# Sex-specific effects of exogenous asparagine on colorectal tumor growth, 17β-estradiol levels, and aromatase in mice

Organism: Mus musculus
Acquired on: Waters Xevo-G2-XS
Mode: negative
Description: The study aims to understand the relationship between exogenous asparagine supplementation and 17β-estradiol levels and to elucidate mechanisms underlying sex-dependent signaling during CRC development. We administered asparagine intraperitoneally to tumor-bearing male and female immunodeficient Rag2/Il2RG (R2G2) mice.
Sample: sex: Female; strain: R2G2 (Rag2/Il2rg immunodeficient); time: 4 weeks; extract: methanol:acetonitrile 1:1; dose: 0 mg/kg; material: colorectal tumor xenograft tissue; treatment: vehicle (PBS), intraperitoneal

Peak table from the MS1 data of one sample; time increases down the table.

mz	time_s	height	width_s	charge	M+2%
494.324	188	1.8e3	3	-	-
303.231	188	1.4e3	4	-	-
1001.654	188	2.3e3	3	1	-
805.484	188	1.9e3	4	1	-
492.337	188	1.8e3	3	-	-
1033.638	188	1.5e3	2	1	-
562.313	188	1.2e3	4	1	-
999.639	189	2.5e3	3	1	-
492.344	189	1.6e3	4	-	-
927.534	189	1.4e3	4	1	-
899.516	189	9.6e2	6	-	-
480.700	189	3.1e3	2	-	-
981.590	189	2.1e3	3	1	53
897.484	189	1.8e3	3	1	-
180.031	189	1.5e3	4	-	-
548.294	189	9.5e2	3	1	-
283.263	189	1.0e4	4	1	-
961.619	189	8.7e3	3	1	14
971.603	189	3.2e3	3	1	-
498.261	190	1.9e3	3	1	-
478.687	190	4.5e3	2	-	-
979.580	190	1.7e3	4	1	-
972.605	190	1.5e3	4	-	-
163.059	190	9.7e2	5	-	-
816.572	190	3.1e3	12	-	-
546.278	190	1.3e3	4	-	-
955.573	191	3.4e3	3	1	-
271.226	191	1.3e3	3	-	-
901.543	191	9.6e2	9	-	-
526.346	191	6.2e3	2	1	-
945.592	191	1.5e3	3	1	-
892.599	191	9.6e2	8	1	-
947.603	191	1.8e3	2	1	-
762.515	191	1.8e3	8	-	-
931.575	192	3.8e3	3	1	-
933.587	192	2.7e3	3	1	19
953.556	192	1.1e3	4	1	-
919.576	192	1.1e3	1	-	-
701.508	192	3.8e3	14	-	-
929.562	192	2.2e3	4	1	-
255.232	192	5.9e3	6	1	-
905.560	192	2.7e3	2	1	-
817.574	192	1.7e3	14	-	-
930.560	192	1.2e3	3	-	-
673.478	192	1.0e3	13	-	-
474.260	193	1.8e3	3	1	-
122.974	193	1.8e3	25	-	-
802.555	193	1.7e3	11	1	-
464.312	193	6.9e3	3	1	-
253.215	193	1.6e3	4	-	-
903.550	193	1.2e3	3	1	-
802.559	194	1.4e3	10	-	-
610.312	194	9.8e2	3	1	-
173.006	194	2.6e3	11	-	-
228.990	194	1.3e3	8	-	-
258.053	194	1.1e3	2	-	-
844.603	194	2.1e3	16	-	-
161.007	194	1.6e3	11	-	-
145.012	194	1.1e3	10	-	-
162.021	195	6.8e3	5	-	-
142.997	195	1.8e3	12	-	-
804.564	195	1.3e3	8	-	-
870.616	195	1.1e3	8	-	-
148.005	195	1.3e3	4	-	-
778.564	195	1.0e3	9	-	-
584.298	196	1.7e3	3	1	-
845.608	196	1.2e3	9	-	-
108.019	196	3.0e3	6	-	-
818.582	196	9.9e2	14	-	-
962.557	196	9.6e2	5	-	-
940.571	196	9.4e2	5	1	33
700.514	196	9.2e2	3	-	-
424.247	196	4.6e3	3	1	-
226.993	197	3.0e3	5	-	-
303.058	197	1.9e3	5	1	-
325.038	197	1.8e3	5	-	-
202.985	197	1.2e3	33	-	-
778.551	197	1.1e3	6	1	-
283.263	197	1.2e3	8	-	-
859.684	197	9.8e2	12	-	-
186.111	197	9.5e2	5	-	-
257.173	198	9.3e2	3	-	-
748.564	199	1.5e3	14	-	-
749.569	199	1.2e3	4	-	-
778.562	199	1.0e3	2	-	-
257.176	199	9.7e2	3	-	-
144.064	199	1.3e3	6	-	-
364.029	199	1.2e3	2	-	-
112.039	199	5.6e3	4	1	-
342.049	199	3.4e3	3	1	-
382.043	199	3.4e3	3	1	-
381.040	199	2.5e3	2	-	-
804.573	199	1.6e3	16	1	-
281.247	200	1.9e3	12	-	-
865.568	200	1.3e3	5	-	-
628.321	200	1.2e3	3	1	-
742.535	200	1.1e3	39	-	-
700.524	200	1.0e3	10	-	-
370.044	200	2.0e3	4	1	-
352.034	201	1.6e3	5	-	-
